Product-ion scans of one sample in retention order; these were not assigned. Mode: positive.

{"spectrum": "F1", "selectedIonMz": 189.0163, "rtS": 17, "peaks": {"84.0812": 7, "87.1026": 3, "95.0611": 4, "100.0754": 3, "114.0660": 3, "114.0904": 3, "117.0544": 3, "117.1021": 3, "129.0838": 2, "129.1003": 7, "130.0072": 3, "130.0877": 7, "142.0339": 6, "144.0121": 3, "145.0006": 3, "147.9916": 3, "149.9567": 3, "155.0793": 4, "160.0471": 5, "161.0360": 4, "165.0345": 3, "166.0043": 4, "170.0648": 3, "171.1488": 7, "172.1095": 2, "183.8684": 3, "184.0150": 4, "189.0161": 100}}

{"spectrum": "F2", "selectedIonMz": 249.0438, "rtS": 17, "peaks": {"115.0358": 4, "126.0560": 4, "129.0036": 27, "130.0051": 4, "130.0858": 5, "136.0631": 8, "142.0893": 4, "143.0193": 17, "147.0143": 27, "149.0157": 7, "161.0287": 19, "168.1021": 10, "171.0126": 5, "173.0273": 5, "186.1140": 29, "189.0247": 70, "190.0254": 9, "196.0969": 5, "202.1116": 4, "204.0914": 6, "204.1222": 7, "207.0360": 20, "212.0936": 5, "214.1060": 17, "231.0368": 5, "232.1188": 97, "233.1228": 8, "249.0452": 100}}

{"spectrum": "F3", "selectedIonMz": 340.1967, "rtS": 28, "peaks": {"86.0952": 27, "112.0875": 3, "113.0382": 4, "132.0666": 3, "132.1016": 100, "133.1045": 14, "134.0461": 5, "137.0746": 6, "151.0574": 4, "163.1442": 4, "165.0496": 4, "176.1222": 4, "181.8576": 4, "189.0855": 4, "191.1802": 4, "221.0944": 4, "227.1056": 4, "260.1405": 4, "263.0983": 5, "264.0543": 4, "265.2722": 4, "274.0958": 7, "293.1733": 4, "297.1518": 6, "300.0043": 4, "308.1110": 4, "320.1349": 6, "322.1328": 7}}

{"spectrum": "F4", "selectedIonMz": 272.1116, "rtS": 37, "peaks": {"84.0784": 9, "86.0962": 7, "113.0887": 7, "120.0814": 13, "138.0474": 12, "139.0623": 10, "140.1192": 11, "148.0386": 10, "150.0913": 8, "152.0320": 7, "153.0434": 11, "157.1349": 7, "162.0899": 7, "164.0729": 9, "165.0697": 7, "168.0853": 8, "175.1098": 9, "188.0792": 12, "202.0289": 7, "205.1202": 9, "206.1328": 9, "215.0807": 7, "218.0483": 9, "245.0390": 8, "250.1676": 7, "254.0722": 9, "256.1122": 10, "272.1122": 100}}

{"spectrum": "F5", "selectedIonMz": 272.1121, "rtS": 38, "peaks": {"83.0817": 5, "84.0805": 5, "112.0516": 6, "121.1020": 6, "123.0388": 5, "129.0660": 6, "135.9856": 6, "138.0529": 7, "141.0008": 6, "154.0788": 5, "158.0137": 6, "163.0318": 6, "164.9919": 6, "166.0969": 11, "168.1130": 5, "171.0397": 8, "173.0882": 6, "174.0661": 5, "180.0764": 5, "224.1035": 7, "231.0838": 7, "236.1109": 6, "246.0751": 6, "250.0436": 7, "254.1380": 5, "260.9980": 6, "261.0745": 8, "272.1104": 100}}

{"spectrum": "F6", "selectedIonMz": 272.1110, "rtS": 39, "peaks": {"83.0815": 5, "84.0829": 6, "115.0709": 8, "132.1060": 12, "133.0474": 5, "134.0620": 7, "136.0679": 8, "156.0837": 7, "157.0805": 6, "157.1309": 5, "172.0794": 9, "175.9876": 6, "191.0432": 7, "192.0575": 7, "195.1144": 7, "208.1047": 8, "209.0894": 6, "213.0729": 8, "218.0807": 6, "219.0362": 8, "229.1218": 7, "235.0768": 8, "237.1217": 7, "253.1261": 6, "254.1006": 12, "256.1570": 6, "257.0628": 7, "272.1133": 100}}

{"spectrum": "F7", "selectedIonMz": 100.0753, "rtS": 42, "peaks": {"83.0855": 6, "100.0743": 100}}

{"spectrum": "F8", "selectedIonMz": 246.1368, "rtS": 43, "peaks": {"84.0455": 22, "86.0970": 12, "93.0753": 14, "96.0847": 11, "113.0337": 33, "129.1036": 26, "136.0852": 12, "139.9949": 12, "144.0963": 13, "147.1151": 11, "148.0604": 14, "149.0241": 15, "156.0622": 13, "161.1407": 16, "164.1071": 12, "171.1110": 16, "182.0856": 16, "182.1161": 30, "182.1521": 18, "183.1153": 22, "197.0845": 12, "200.1289": 25, "222.0646": 16, "227.1074": 13, "228.1236": 26, "229.1150": 13, "230.1050": 11, "246.1358": 100}}

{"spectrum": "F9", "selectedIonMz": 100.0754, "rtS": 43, "peaks": {"87.0040": 9, "100.0743": 100}}

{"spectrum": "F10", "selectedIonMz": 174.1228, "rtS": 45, "peaks": {"84.0443": 12, "86.0952": 14, "100.1074": 10, "111.9819": 9, "112.0841": 10, "116.0761": 9, "120.9680": 9, "127.0507": 16, "127.1080": 10, "128.0620": 9, "130.0458": 12, "130.0661": 10, "130.0869": 27, "131.1220": 11, "132.0445": 10, "132.1029": 12, "138.9811": 9, "139.0753": 9, "142.1094": 11, "147.0980": 10, "150.0164": 25, "150.9632": 19, "152.0968": 10, "155.0706": 13, "155.1020": 21, "161.0358": 11, "163.0744": 15, "174.1230": 100}}

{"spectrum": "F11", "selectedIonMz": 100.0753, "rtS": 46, "peaks": {"83.0508": 7, "100.0750": 100}}

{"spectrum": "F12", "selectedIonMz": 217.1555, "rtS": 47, "peaks": {"83.0845": 10, "84.0808": 16, "102.0522": 20, "114.0602": 9, "118.0867": 10, "129.1036": 17, "154.1200": 9, "155.0801": 10, "159.0756": 11, "162.0726": 9, "165.0115": 11, "170.0622": 12, "170.0909": 9, "172.1010": 14, "173.0772": 10, "173.1310": 18, "174.9881": 11, "175.1155": 10, "188.0017": 10, "193.0301": 9, "198.0691": 9, "198.1186": 11, "199.1130": 13, "201.0923": 15, "202.1082": 11, "215.0460": 10, "215.1059": 13, "217.1561": 100}}

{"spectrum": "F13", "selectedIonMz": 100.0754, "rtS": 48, "peaks": {"98.9763": 7, "99.0426": 8, "100.0747": 100, "100.1100": 11}}

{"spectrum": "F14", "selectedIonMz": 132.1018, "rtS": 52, "peaks": {"84.9552": 16, "86.0950": 100, "87.0866": 7, "102.9714": 15, "103.0019": 7, "103.0534": 38, "132.1040": 96}}

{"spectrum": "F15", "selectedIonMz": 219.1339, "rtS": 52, "peaks": {"90.0555": 11, "104.0317": 9, "116.9840": 9, "125.0685": 6, "127.1048": 7, "128.1203": 7, "132.0105": 8, "132.1009": 9, "136.0803": 8, "141.0215": 6, "142.0590": 7, "145.0230": 6, "157.1053": 6, "162.0099": 12, "166.0960": 6, "172.0881": 7, "174.1508": 6, "176.0787": 7, "182.0782": 6, "190.0613": 8, "191.0238": 6, "191.0656": 8, "200.0905": 15, "201.1251": 18, "202.0973": 6, "207.0337": 9, "213.1063": 8, "219.1323": 100}}

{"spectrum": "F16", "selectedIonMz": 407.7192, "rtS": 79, "peaks": {"85.0263": 45, "86.0998": 43, "97.0273": 33, "97.0640": 45, "110.0218": 38, "113.0224": 39, "123.0407": 33, "129.0590": 35, "129.1054": 39, "145.0818": 85, "155.0690": 37, "163.0670": 39, "166.0658": 41, "166.0874": 96, "172.0999": 38, "173.0593": 44, "187.1421": 34, "189.1264": 39, "197.0822": 38, "215.0894": 35, "221.1343": 41, "233.1507": 34, "293.3336": 44, "339.2207": 100, "340.2161": 48, "343.1568": 56, "357.2317": 50, "406.1975": 85}}

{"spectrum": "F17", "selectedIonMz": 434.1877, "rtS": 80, "peaks": {"127.0868": 12, "137.0427": 7, "155.0929": 5, "159.0564": 5, "169.0972": 10, "201.0688": 5, "203.1487": 6, "212.0555": 6, "219.1284": 5, "245.0952": 6, "246.1343": 6, "260.1451": 5, "261.0856": 7, "269.1040": 5, "272.1149": 8, "286.1820": 5, "306.1288": 6, "313.1480": 5, "316.1925": 6, "323.1504": 10, "324.1654": 6, "331.1420": 6, "346.9062": 5, "350.1714": 6, "393.1891": 7, "406.1862": 5, "416.1818": 6, "434.1861": 100}}

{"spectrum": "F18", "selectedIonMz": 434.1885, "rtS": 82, "peaks": {"84.0811": 4, "102.0514": 4, "129.1000": 9, "131.9952": 7, "146.0309": 4, "153.0455": 4, "157.0937": 4, "159.0610": 8, "161.9949": 5, "169.0948": 5, "173.0430": 5, "185.1358": 5, "201.0715": 4, "227.0958": 4, "270.0793": 6, "270.1196": 4, "272.1101": 9, "276.1279": 4, "286.1521": 4, "289.1725": 4, "293.0488": 5, "294.1113": 6, "303.2244": 4, "347.1445": 11, "392.1764": 4, "415.1319": 4, "416.1847": 5, "434.1874": 100}}

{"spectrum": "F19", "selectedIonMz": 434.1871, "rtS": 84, "peaks": {"130.0895": 3, "144.0587": 4, "166.0819": 4, "169.1002": 11, "170.1018": 4, "173.1308": 4, "183.1134": 3, "189.0760": 3, "189.1261": 3, "201.0704": 14, "203.0680": 4, "203.1451": 3, "235.0930": 4, "237.0728": 4, "247.0806": 4, "250.1241": 4, "279.1012": 4, "280.9815": 4, "304.1127": 5, "323.1583": 4, "334.1378": 4, "368.0697": 5, "374.1611": 5, "385.1492": 3, "393.1729": 5, "417.1684": 6, "432.2077": 5, "434.1890": 100}}

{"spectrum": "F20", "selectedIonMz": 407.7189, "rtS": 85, "peaks": {"75.0461": 21, "97.0288": 36, "101.0560": 45, "109.0592": 38, "136.0725": 44, "137.0595": 62, "145.0846": 100, "151.0831": 56, "159.0271": 26, "163.0617": 55, "165.0560": 67, "166.0578": 40, "166.0784": 38, "172.0912": 26, "197.0759": 75, "214.0376": 22, "215.0925": 31, "219.1285": 22, "229.1060": 30, "276.1514": 30, "283.1452": 24, "295.1114": 35, "337.2043": 26, "339.2238": 44, "343.1581": 40, "346.2549": 22, "406.1229": 23, "406.1977": 23}}

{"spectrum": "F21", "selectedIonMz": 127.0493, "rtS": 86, "peaks": {"76.9465": 9, "84.0406": 7, "84.9591": 32, "110.9826": 6, "113.0613": 6, "116.0037": 5, "125.0364": 6, "127.0491": 100}}

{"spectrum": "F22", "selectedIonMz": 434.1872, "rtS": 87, "peaks": {"123.0834": 2, "127.0896": 2, "136.0139": 2, "159.0609": 2, "169.0965": 3, "175.1159": 2, "189.1147": 2, "201.0723": 10, "214.1113": 2, "235.0572": 3, "238.1507": 2, "272.1080": 8, "272.1516": 2, "273.1115": 2, "289.1635": 3, "306.1345": 3, "323.1580": 6, "324.1612": 2, "334.1315": 2, "347.1529": 2, "347.1813": 3, "374.1696": 5, "386.4729": 2, "392.1756": 6, "415.0778": 2, "417.1568": 2, "432.2527": 4, "434.1872": 100}}

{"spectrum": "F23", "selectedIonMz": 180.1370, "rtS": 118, "peaks": {"84.0798": 100, "85.0817": 16, "99.0533": 9, "101.1085": 15, "119.0507": 14, "121.0655": 9, "123.0388": 9, "123.0650": 9, "129.0976": 7, "132.1028": 12, "134.0631": 8, "135.0686": 9, "135.9105": 8, "137.0944": 5, "140.9650": 7, "147.0809": 9, "147.1116": 13, "148.1129": 7, "150.0547": 8, "152.0680": 21, "156.0756": 7, "156.0957": 16, "157.9689": 6, "162.1165": 7, "167.0519": 6, "176.1104": 4, "180.1376": 80}}

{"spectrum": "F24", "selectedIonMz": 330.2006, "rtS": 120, "peaks": {"86.0973": 11, "106.0488": 7, "116.0695": 50, "129.1020": 7, "130.0887": 9, "132.1000": 7, "144.0666": 12, "165.0646": 9, "171.0733": 7, "183.1478": 9, "187.1430": 19, "195.1100": 10, "199.1052": 26, "229.1552": 46, "230.1603": 12, "231.1269": 8, "270.1203": 7, "280.1231": 8, "282.1842": 11, "286.1373": 7, "312.0955": 12, "312.1427": 9, "312.1958": 9, "313.1458": 8, "328.1333": 10, "328.1835": 13, "328.6539": 13, "330.2003": 100}}

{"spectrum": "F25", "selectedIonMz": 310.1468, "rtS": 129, "peaks": {"86.0952": 3, "100.0203": 1, "105.0001": 2, "110.0724": 1, "112.0881": 2, "120.0798": 2, "129.1035": 2, "144.0126": 2, "145.0710": 1, "146.0261": 21, "146.0600": 2, "147.0299": 1, "156.0819": 1, "166.0831": 1, "178.0703": 1, "180.0647": 1, "204.0681": 2, "208.0282": 1, "244.1425": 2, "247.0907": 2, "264.1432": 2, "273.0767": 3, "291.1335": 2, "291.1674": 1, "292.1678": 3, "301.6708": 1, "308.1759": 5, "310.1465": 100}}

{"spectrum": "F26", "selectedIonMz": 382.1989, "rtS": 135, "peaks": {"86.0953": 61, "87.0997": 19, "88.0409": 10, "110.0717": 27, "132.1041": 21, "136.0741": 20, "143.1155": 10, "161.0696": 13, "173.1295": 60, "178.1326": 17, "182.0814": 29, "199.1220": 11, "201.1211": 54, "223.1539": 29, "225.0512": 11, "251.1056": 14, "251.1534": 37, "255.1402": 10, "264.1376": 11, "269.1877": 13, "305.2129": 14, "318.1531": 10, "363.1033": 9, "363.1895": 15, "366.2070": 12, "380.1688": 32, "380.2120": 26, "382.1992": 100}}

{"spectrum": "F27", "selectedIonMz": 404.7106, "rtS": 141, "peaks": {"86.0955": 37, "104.0529": 28, "106.0519": 11, "118.0875": 21, "120.0802": 20, "129.1024": 13, "130.0636": 11, "146.0600": 12, "159.0840": 12, "182.0935": 14, "185.1364": 13, "187.1026": 13, "214.1173": 14, "217.1510": 22, "221.0978": 12, "231.1715": 34, "255.0660": 12, "272.1701": 17, "298.1757": 15, "300.1690": 11, "360.6892": 11, "374.1953": 31, "402.1762": 13, "402.2274": 22, "403.1271": 14, "403.1610": 19, "403.1950": 26, "404.7092": 100}}

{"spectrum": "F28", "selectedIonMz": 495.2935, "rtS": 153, "peaks": {"86.0956": 12, "116.0669": 6, "120.0576": 9, "120.0796": 7, "129.1017": 12, "155.1154": 11, "167.0719": 6, "187.1084": 16, "187.1436": 8, "197.1288": 5, "199.1786": 8, "212.1725": 5, "213.1194": 8, "213.1570": 8, "215.1369": 7, "225.0914": 9, "227.1753": 13, "251.0733": 7, "265.0872": 26, "267.1248": 7, "281.1131": 6, "322.1402": 6, "421.2189": 5, "440.2194": 7, "477.2705": 7, "493.1914": 9, "493.2796": 100, "495.2971": 59}}

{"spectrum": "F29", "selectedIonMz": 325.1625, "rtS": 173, "peaks": {"85.0650": 10, "86.0986": 6, "110.0698": 14, "124.0258": 10, "132.1041": 7, "147.0622": 7, "165.0753": 7, "176.1102": 7, "178.0350": 7, "195.0598": 8, "205.0413": 7, "212.1048": 8, "222.1555": 6, "233.1630": 6, "254.1560": 8, "259.1709": 6, "263.1613": 69, "305.1707": 10, "306.1203": 8, "307.1142": 24, "307.1498": 17, "308.1545": 9, "311.1112": 7, "318.2065": 10, "320.1556": 13, "323.1512": 11, "323.1867": 11, "325.1599": 100}}

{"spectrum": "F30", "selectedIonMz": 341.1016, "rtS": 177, "peaks": {"86.0983": 21, "137.0594": 12, "164.0718": 13, "205.0718": 13, "213.1600": 16, "221.0928": 16, "234.0631": 16, "237.0883": 40, "243.1359": 13, "250.0608": 26, "251.0662": 15, "264.0750": 14, "265.0858": 100, "266.0912": 14, "279.1057": 17, "282.0850": 16, "291.0601": 20, "297.1106": 79, "298.1154": 17, "310.1067": 14, "322.1291": 14, "322.1606": 13, "323.0872": 45, "324.1413": 13, "326.1542": 13, "339.1635": 32, "339.2003": 31, "341.0991": 86}}

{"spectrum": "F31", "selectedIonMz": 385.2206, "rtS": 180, "peaks": {"86.0964": 15, "112.1110": 15, "143.1190": 13, "156.0773": 15, "167.0806": 13, "178.0633": 15, "185.1230": 15, "199.1076": 15, "217.0926": 12, "219.0794": 14, "222.0676": 34, "237.0906": 35, "257.1938": 19, "265.0829": 50, "273.1422": 16, "273.1846": 22, "291.1696": 18, "297.1080": 18, "323.0881": 24, "323.1641": 13, "337.1581": 12, "341.0988": 64, "347.1812": 14, "365.1960": 38, "366.1961": 24, "383.1334": 14, "383.1986": 37, "385.2201": 100}}

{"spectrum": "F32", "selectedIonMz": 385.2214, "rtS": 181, "peaks": {"86.0952": 9, "116.0679": 10, "140.0866": 11, "176.0643": 8, "189.0952": 8, "194.0456": 9, "205.0667": 8, "209.1380": 8, "219.0689": 9, "237.0899": 8, "255.1409": 8, "265.0869": 15, "271.1019": 7, "291.1946": 8, "323.0887": 11, "329.1740": 8, "341.0486": 7, "341.0988": 15, "342.1140": 9, "347.1865": 12, "359.1788": 8, "365.1940": 20, "366.0895": 8, "366.1964": 13, "375.1541": 10, "383.1682": 9, "383.2046": 15, "385.2200": 100}}

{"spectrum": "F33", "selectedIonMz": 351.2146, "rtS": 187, "peaks": {"86.0950": 100, "97.0707": 51, "116.0707": 48, "120.0826": 72, "123.1156": 50, "124.0448": 46, "135.0842": 39, "149.0854": 39, "159.0879": 42, "160.0784": 40, "173.1376": 50, "200.0681": 50, "201.1294": 38, "203.1389": 48, "269.1946": 63, "271.1663": 41, "285.1804": 46, "306.1321": 43, "315.1998": 42, "326.6707": 59, "327.7128": 38, "331.1840": 48, "333.2074": 59, "334.2324": 38, "335.1470": 79, "335.2054": 42, "349.2064": 66, "351.2139": 97}}

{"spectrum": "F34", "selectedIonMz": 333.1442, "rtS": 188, "peaks": {"84.0812": 17, "120.0799": 19, "122.0591": 24, "124.0719": 11, "132.0731": 13, "142.0886": 18, "144.1001": 12, "156.0781": 14, "167.0677": 11, "174.0988": 17, "204.0605": 15, "205.0813": 17, "206.0810": 36, "207.0861": 13, "243.1130": 17, "249.1660": 18, "259.1039": 14, "261.1268": 19, "275.1371": 13, "285.1150": 15, "299.1707": 12, "303.1320": 16, "309.1398": 14, "317.0838": 11, "320.1336": 20, "321.1442": 100, "331.1242": 13, "331.1957": 11}}

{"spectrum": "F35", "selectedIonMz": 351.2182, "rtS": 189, "peaks": {"84.0839": 51, "86.0954": 52, "116.0683": 42, "120.0819": 70, "132.1027": 47, "139.8675": 42, "175.1190": 43, "183.1150": 43, "193.1267": 45, "194.1194": 46, "209.1335": 39, "219.1462": 43, "239.1821": 47, "251.1833": 56, "273.0826": 42, "285.1818": 47, "286.1156": 45, "288.2001": 79, "304.2026": 92, "305.2104": 46, "330.2328": 43, "331.2073": 45, "332.1052": 76, "333.2081": 47, "334.2050": 45, "335.1375": 79, "343.1794": 38, "349.1940": 100}}

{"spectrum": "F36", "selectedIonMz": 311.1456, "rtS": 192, "peaks": {"81.0685": 5, "86.0956": 7, "107.0468": 6, "114.0667": 5, "122.1046": 4, "125.0705": 4, "130.1133": 6, "165.1206": 5, "188.0774": 4, "197.1056": 5, "251.1254": 4, "263.0822": 4, "267.1818": 6, "269.2827": 4, "277.0934": 4, "283.1123": 5, "288.1188": 5, "290.1575": 6, "291.1685": 5, "291.1936": 5, "293.1439": 5, "294.1110": 6, "295.1819": 9, "305.1561": 5, "307.0792": 4, "309.1314": 6, "309.1736": 15, "311.1470": 100}}

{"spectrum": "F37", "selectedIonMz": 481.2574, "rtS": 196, "peaks": {"86.0936": 34, "110.0702": 31, "120.0808": 100, "126.0198": 45, "130.0696": 31, "130.1070": 31, "135.1219": 31, "137.0600": 71, "147.0768": 38, "156.0734": 32, "165.0590": 36, "173.1306": 32, "175.1151": 32, "180.1006": 32, "182.0991": 33, "191.0750": 32, "257.1699": 40, "271.1182": 44, "282.1833": 30, "356.2419": 58, "360.1928": 34, "420.8488": 31, "461.2198": 36, "471.6595": 32, "478.2920": 35, "478.7753": 38, "479.2426": 88, "479.2933": 66}}

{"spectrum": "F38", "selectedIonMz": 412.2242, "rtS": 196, "peaks": {"86.0947": 60, "110.0704": 39, "120.0828": 100, "124.0737": 46, "137.0596": 46, "156.0797": 34, "163.0379": 29, "166.0908": 48, "200.1371": 31, "219.1489": 59, "220.1527": 44, "229.0523": 44, "237.1651": 73, "247.1444": 87, "250.1397": 40, "267.0657": 36, "313.1470": 41, "315.1614": 30, "375.2254": 32, "377.2787": 34, "393.2100": 60, "393.3066": 35, "398.1509": 36, "399.1577": 35, "401.1819": 30, "410.1936": 37, "410.2428": 32, "410.2780": 54}}

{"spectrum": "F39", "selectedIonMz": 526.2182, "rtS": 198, "peaks": {"86.0946": 67, "116.0688": 25, "120.0787": 35, "129.1013": 26, "135.0801": 23, "140.0685": 36, "156.0765": 23, "169.0953": 25, "205.0844": 24, "211.0867": 26, "229.1579": 33, "251.1205": 28, "279.1154": 27, "280.1207": 38, "282.1343": 30, "295.1055": 28, "353.1133": 55, "354.1209": 26, "366.1687": 23, "470.2660": 29, "471.2692": 23, "494.1922": 36, "505.2319": 30, "523.2704": 53, "523.3466": 23, "524.2468": 38, "524.2911": 38, "526.2155": 100}}

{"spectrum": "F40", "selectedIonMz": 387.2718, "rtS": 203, "peaks": {"86.0985": 4, "120.0816": 3, "127.1120": 4, "130.0652": 3, "131.0636": 3, "137.0957": 3, "140.0706": 4, "178.1237": 13, "188.0739": 3, "205.0908": 4, "205.1315": 100, "206.1356": 13, "210.1349": 2, "230.0787": 2, "236.1018": 3, "243.0854": 3, "245.1490": 4, "249.1231": 3, "255.1110": 3, "294.1751": 3, "296.7307": 2, "297.1144": 3, "315.0949": 4, "349.2084": 5, "365.1035": 2, "385.1491": 8, "385.2159": 7, "387.2675": 3}}

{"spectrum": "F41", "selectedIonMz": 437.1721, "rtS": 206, "peaks": {"86.0948": 20, "114.0614": 9, "120.0820": 19, "132.1038": 13, "153.0905": 7, "161.0594": 8, "164.0686": 7, "171.1106": 7, "182.0898": 10, "204.7765": 8, "210.0720": 8, "245.1585": 8, "253.1874": 7, "276.1581": 9, "290.0881": 8, "295.1466": 9, "308.1464": 7, "349.0686": 8, "366.0982": 7, "378.0955": 54, "379.0951": 15, "419.2075": 9, "420.1465": 61, "421.1598": 8, "422.1427": 10, "435.2104": 10, "435.2848": 15, "437.1706": 100}}

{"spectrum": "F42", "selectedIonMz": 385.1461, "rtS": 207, "peaks": {"84.0826": 8, "147.1140": 6, "150.0504": 6, "156.9038": 6, "157.1017": 6, "178.1207": 10, "205.1305": 51, "227.1444": 7, "230.1186": 7, "243.1089": 10, "255.0771": 6, "260.1093": 9, "261.1390": 7, "265.1263": 9, "283.1719": 11, "298.1315": 8, "314.1895": 7, "322.1285": 6, "328.3203": 6, "348.2007": 9, "365.1913": 9, "366.2345": 7, "374.7438": 6, "383.1166": 6, "383.1547": 17, "383.2048": 51, "383.2737": 9, "385.1461": 100}}

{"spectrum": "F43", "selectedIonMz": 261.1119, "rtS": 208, "peaks": {"103.0535": 11, "110.0697": 14, "121.0695": 15, "133.0264": 13, "133.0997": 12, "135.0469": 15, "156.0791": 15, "157.0245": 14, "158.0581": 13, "161.1344": 14, "166.0783": 21, "173.0547": 12, "175.0763": 12, "177.0534": 17, "182.0783": 12, "191.0347": 13, "205.0481": 16, "209.1308": 22, "213.1057": 17, "215.1089": 21, "217.1018": 12, "221.1213": 24, "232.1454": 13, "242.1801": 14, "243.1780": 12, "244.1355": 12, "258.1128": 12, "261.1117": 100}}

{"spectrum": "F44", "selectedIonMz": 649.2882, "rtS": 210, "peaks": {"204.0665": 15, "267.1272": 9, "285.1191": 14, "287.1375": 9, "305.1479": 32, "312.1519": 8, "313.1136": 9, "337.1219": 16, "338.1236": 11, "339.1286": 21, "359.1751": 12, "371.1645": 17, "404.1531": 9, "405.1743": 11, "407.1943": 18, "408.1902": 11, "446.1730": 13, "476.1796": 20, "477.1847": 17, "478.1923": 29, "510.2289": 9, "555.2552": 10, "617.2581": 36, "618.2706": 20, "619.2651": 20, "647.2745": 10, "647.3421": 21, "649.2901": 100}}

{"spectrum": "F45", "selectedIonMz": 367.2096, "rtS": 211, "peaks": {"86.0953": 40, "120.0789": 60, "135.1166": 42, "143.0856": 44, "143.1185": 46, "151.0819": 45, "158.0576": 63, "188.1524": 49, "194.1322": 40, "207.1618": 41, "219.1160": 62, "223.1459": 64, "224.0393": 69, "224.1277": 42, "248.1214": 41, "261.1497": 41, "283.1916": 40, "285.1839": 100, "297.1119": 40, "321.2118": 63, "323.1808": 52, "328.1171": 52, "340.1399": 51, "347.1808": 96, "348.1689": 42, "348.2264": 59, "349.2000": 91, "365.1771": 61}}

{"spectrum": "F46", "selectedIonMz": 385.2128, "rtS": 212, "peaks": {"84.0434": 11, "115.0312": 7, "132.1038": 8, "149.0584": 16, "188.0705": 7, "199.1123": 7, "200.1386": 11, "220.1348": 91, "221.1325": 13, "225.1584": 9, "237.1610": 15, "238.1654": 14, "243.1124": 9, "268.1346": 7, "271.1606": 8, "275.1733": 8, "285.1756": 9, "348.1940": 9, "352.1090": 7, "365.1965": 9, "366.2324": 9, "366.4523": 9, "368.1741": 11, "369.2445": 9, "382.1290": 7, "383.1986": 51, "383.2534": 11, "385.2169": 100}}

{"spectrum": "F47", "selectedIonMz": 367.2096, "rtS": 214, "peaks": {"116.0729": 7, "118.0652": 7, "137.0440": 9, "145.0949": 7, "153.0187": 7, "157.0935": 8, "163.0363": 6, "194.1573": 6, "205.1627": 7, "211.1178": 7, "228.1262": 9, "229.0733": 8, "245.0425": 7, "253.0966": 7, "267.0711": 7, "277.1505": 7, "288.1940": 6, "303.1542": 7, "312.1361": 8, "315.1938": 7, "316.2213": 7, "321.1197": 7, "349.2141": 15, "351.2147": 10, "352.1447": 7, "365.1519": 10, "365.1893": 10, "367.2075": 100}}

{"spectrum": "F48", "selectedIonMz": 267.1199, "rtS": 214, "peaks": {"122.0651": 8, "134.0983": 6, "144.0865": 6, "151.0717": 7, "156.0575": 7, "156.9924": 6, "163.0735": 6, "172.0730": 7, "172.1065": 6, "174.9969": 11, "175.0772": 10, "184.0771": 6, "192.0842": 6, "199.0266": 9, "201.1232": 7, "215.1718": 7, "219.0690": 7, "219.1327": 7, "219.9034": 7, "221.1565": 12, "221.1994": 7, "222.1463": 7, "224.0881": 6, "250.1540": 6, "251.0972": 10, "252.0883": 6, "259.0721": 7, "267.1235": 100}}

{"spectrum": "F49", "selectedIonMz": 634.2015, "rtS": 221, "peaks": {"126.0192": 2, "148.1150": 6, "183.1503": 3, "266.0326": 2, "301.1576": 2, "319.1656": 2, "500.2152": 6, "501.2155": 3, "518.2232": 12, "534.2158": 6, "536.1183": 2, "536.2355": 100, "537.2371": 25, "538.2355": 7, "554.2408": 11, "632.3007": 2}}

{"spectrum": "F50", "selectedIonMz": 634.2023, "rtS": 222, "peaks": {"86.0971": 3, "148.1104": 3, "337.2561": 3, "345.7972": 2, "500.2162": 15, "501.2149": 4, "518.2266": 13, "519.2225": 5, "534.2231": 3, "536.1420": 3, "536.2357": 100, "537.2414": 27, "538.2358": 9, "539.2373": 4, "539.6986": 2, "554.2521": 11, "555.2416": 2, "632.2892": 3}}

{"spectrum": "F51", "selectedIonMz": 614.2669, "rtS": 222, "peaks": {"148.0034": 28, "169.0985": 9, "197.1336": 11, "199.1475": 10, "208.0686": 16, "209.1284": 13, "227.1437": 11, "227.1834": 10, "319.2387": 13, "337.2582": 33, "395.2550": 23, "462.2656": 100, "463.2734": 40, "480.2809": 37, "481.7425": 9, "484.2473": 37, "498.2899": 57, "499.2502": 10, "499.2880": 17, "500.2166": 20, "502.2562": 36, "520.2702": 77, "533.3312": 23, "536.2453": 30, "537.2339": 16, "538.2495": 13, "538.2836": 19, "596.2597": 12}}

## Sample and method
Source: Mus musculus
MS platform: maXis
Treatment: normal chow diet
Antibiotics: none
Method: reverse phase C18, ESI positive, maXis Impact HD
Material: feces
Extract: ethanol-water (9:1)
Strain: FVB
Time: 2-3 months
Project: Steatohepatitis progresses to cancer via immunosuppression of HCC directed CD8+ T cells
